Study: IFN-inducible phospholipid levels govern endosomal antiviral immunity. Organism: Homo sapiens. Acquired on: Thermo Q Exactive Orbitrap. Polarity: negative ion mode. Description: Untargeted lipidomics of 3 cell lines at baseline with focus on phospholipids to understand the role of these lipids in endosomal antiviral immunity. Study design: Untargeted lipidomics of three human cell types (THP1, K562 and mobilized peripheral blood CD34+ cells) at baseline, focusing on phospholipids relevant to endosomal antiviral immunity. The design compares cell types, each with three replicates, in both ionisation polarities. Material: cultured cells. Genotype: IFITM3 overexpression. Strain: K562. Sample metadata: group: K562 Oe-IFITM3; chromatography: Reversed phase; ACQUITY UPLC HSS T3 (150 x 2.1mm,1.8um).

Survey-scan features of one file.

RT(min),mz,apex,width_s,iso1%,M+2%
4.86,1165.991,5.2e3,23,-,-
4.86,385.173,5.2e3,10,-,-
4.86,249.079,5.2e3,8,-,-
4.86,209.823,5.0e3,25,-,-
4.86,222.879,4.8e3,18,-,-
4.86,162.913,4.7e3,11,-,-
4.86,165.019,4.6e3,63,-,-
4.86,203.905,4.2e3,19,-,-
4.88,158.893,1.3e4,55,-,-
4.88,297.137,7.9e3,26,-,-
4.88,297.171,6.2e3,9,-,-
4.88,270.861,5.4e3,14,-,-
4.88,167.107,5.1e3,102,-,-
4.88,475.201,4.5e3,9,-,-
4.88,200.137,4.1e3,14,-,-
4.88,202.940,3.8e3,13,-,-
4.89,281.213,5.9e3,22,-,-
4.89,268.237,4.9e3,45,-,-
4.89,255.223,4.6e3,4,-,-
4.89,221.964,4.2e3,242,-,-
4.91,150.067,1.9e4,2,-,-
4.91,183.139,1.2e4,421,-,-
4.91,242.185,4.3e3,23,-,-
4.92,307.079,8.3e3,22,-,-
4.92,190.888,5.2e3,50,-,-
4.92,203.094,4.0e3,18,-,-
4.92,166.993,3.8e3,14,-,-
4.93,160.892,1.5e4,3,-,-
4.93,269.862,3.8e3,6,-,-
4.94,365.142,1.1e4,25,-,-
4.94,331.002,4.0e3,10,-,-
4.94,208.940,3.8e3,15,-,-
4.95,153.092,4.9e3,6,-,-
4.95,296.901,4.9e3,6,-,-
4.95,289.088,4.5e3,37,-,-
4.95,283.257,3.9e3,30,-,-
4.96,397.080,6.4e3,18,-,-
4.96,255.161,4.7e3,43,-,-
4.96,207.114,4.3e3,19,-,-
4.97,300.153,8.2e3,27,-,-
4.97,270.976,5.2e3,73,-,-
4.97,212.911,3.9e3,29,-,-
4.98,249.150,4.8e3,26,-,-
4.98,325.151,4.2e3,37,-,-
4.99,150.067,2.6e4,8,-,-
4.99,358.207,8.1e3,3,-,-
4.99,154.098,6.1e3,16,-,-
4.99,1380.997,5.5e3,13,-,-
4.99,383.136,5.2e3,17,-,-
4.99,311.137,4.5e3,97,-,-
4.99,208.109,4.4e3,5,-,-
4.99,255.089,4.4e3,12,-,-
4.99,206.094,3.9e3,9,-,-
5.00,160.892,1.6e4,5,-,-
5.00,220.914,6.5e3,148,-,-
5.00,399.981,5.5e3,8,-,-
5.00,179.716,5.2e3,25,-,-
5.00,291.009,4.6e3,18,-,-
5.00,192.959,4.2e3,11,-,-
5.01,251.115,3.9e3,6,-,-
5.02,310.158,6.2e3,38,-,-
5.02,255.223,4.6e3,25,-,-
5.02,191.094,4.0e3,10,-,-
5.02,224.141,4.0e3,4,-,-
5.02,192.114,7.5e3,8,-,-
5.02,241.120,5.4e3,11,-,-
5.03,299.082,1.2e4,3,-,-
5.03,217.110,5.4e3,11,-,-
5.03,297.208,5.4e3,24,-,-
5.03,157.051,5.4e3,18,-,-
5.03,237.187,4.6e3,128,-,-
5.03,248.141,4.2e3,6,-,-
5.03,285.066,3.9e3,4,-,-
5.03,205.160,3.8e3,32,-,-
5.04,299.160,1.8e4,25,-,-
5.04,277.186,1.0e4,28,-,-
5.04,212.104,3.9e3,10,-,-
5.04,380.161,3.9e3,9,-,-
5.04,180.103,3.8e3,5,-,-
5.05,160.892,1.6e4,7,-,-
5.05,194.082,1.5e4,4,-,-
5.05,321.175,1.3e4,8,-,-
5.05,461.154,5.1e3,7,-,-
5.05,171.027,4.5e3,30,-,-
5.05,238.949,4.1e3,37,-,-
5.05,474.115,4.0e3,4,-,-
5.06,382.132,2.1e4,16,-,-
5.06,355.113,5.2e3,13,-,-
5.07,445.202,2.9e4,4,22,-
5.07,431.185,1.9e4,4,-,-
5.07,448.176,1.6e4,3,-,-
5.07,421.157,9.5e3,3,-,-
5.07,1365.977,6.0e3,32,-,-
5.07,452.956,5.6e3,19,-,-
5.07,270.944,4.6e3,9,-,-
5.07,270.861,4.5e3,6,-,-
5.07,181.087,3.8e3,11,-,-
5.09,209.823,5.3e3,24,-,-
5.09,208.950,4.9e3,27,-,-
5.09,240.969,4.2e3,13,-,-
